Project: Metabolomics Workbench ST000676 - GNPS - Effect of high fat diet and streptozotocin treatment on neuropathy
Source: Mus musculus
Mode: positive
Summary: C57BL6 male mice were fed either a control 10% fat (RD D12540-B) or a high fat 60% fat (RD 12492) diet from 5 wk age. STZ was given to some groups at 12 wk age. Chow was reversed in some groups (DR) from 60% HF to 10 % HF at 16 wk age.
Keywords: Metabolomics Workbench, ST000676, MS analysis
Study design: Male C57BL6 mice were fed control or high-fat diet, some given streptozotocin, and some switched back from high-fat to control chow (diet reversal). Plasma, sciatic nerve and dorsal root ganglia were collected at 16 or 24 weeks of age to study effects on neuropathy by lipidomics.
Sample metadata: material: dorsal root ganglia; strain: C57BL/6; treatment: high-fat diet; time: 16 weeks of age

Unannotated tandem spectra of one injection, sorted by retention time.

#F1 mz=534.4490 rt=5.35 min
88.1139=882
111.0458=49
171.1425=243
232.0158=142
251.0424=74
312.3609=493
419.2337=999
427.0913=96
439.1197=97
439.1404=292
475.2915=506
517.3285=317
517.3483=529

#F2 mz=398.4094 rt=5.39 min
59.0621=308
282.3156=597
312.3580=175
324.3350=74
338.3464=63
338.3736=151
340.3606=577
356.3513=999
380.3550=530
380.3924=120
380.4317=371
381.3267=67
381.3635=73
398.4049=708

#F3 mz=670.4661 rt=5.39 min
119.0861=141
385.2972=35
413.3249=43
515.3681=21
519.3610=48
533.3690=72
533.3901=30
653.4347=999
670.4641=618

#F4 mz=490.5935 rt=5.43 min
100.1128=446
165.0889=889
249.0690=236
296.1911=158
305.1374=201
361.1885=620
361.2058=218
417.2375=281
417.2642=281
429.3709=428
473.2820=250
473.3173=999
473.3796=450
490.5927=229

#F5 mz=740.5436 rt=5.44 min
88.1096=140
88.1167=94
239.2376=51
312.3641=999
326.3766=120
341.2450=123
350.3350=654
557.5193=707
597.4648=203
597.4958=853
722.5918=268
723.5179=626

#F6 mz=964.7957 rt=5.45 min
312.3605=347
964.7985=999

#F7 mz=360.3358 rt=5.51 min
58.0665=105
59.0687=26
105.0343=110
121.0926=25
163.0750=335
282.3200=310
283.3213=294
284.3231=999
301.1427=54
325.2359=41
343.1093=31
343.1488=47
343.1639=21
343.1728=58

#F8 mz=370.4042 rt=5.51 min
58.0686=30
282.3145=208
283.3187=418
284.2920=129
284.3191=999
309.3321=56
310.3369=162
324.3711=78
325.3253=35
326.3405=94
327.3463=104
328.3480=695
352.3543=146
352.3946=57

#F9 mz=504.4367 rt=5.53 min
504.2823=47
504.3217=70
504.3678=882
504.3925=394
504.4369=999

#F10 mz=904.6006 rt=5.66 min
627.5338=999
730.5368=45
887.5621=152
904.5959=271

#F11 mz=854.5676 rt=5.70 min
184.0735=115
577.5179=607
837.5476=107
854.5674=999

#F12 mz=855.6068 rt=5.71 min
184.0729=185
185.0768=23
577.5168=217
578.5206=999
838.5494=190
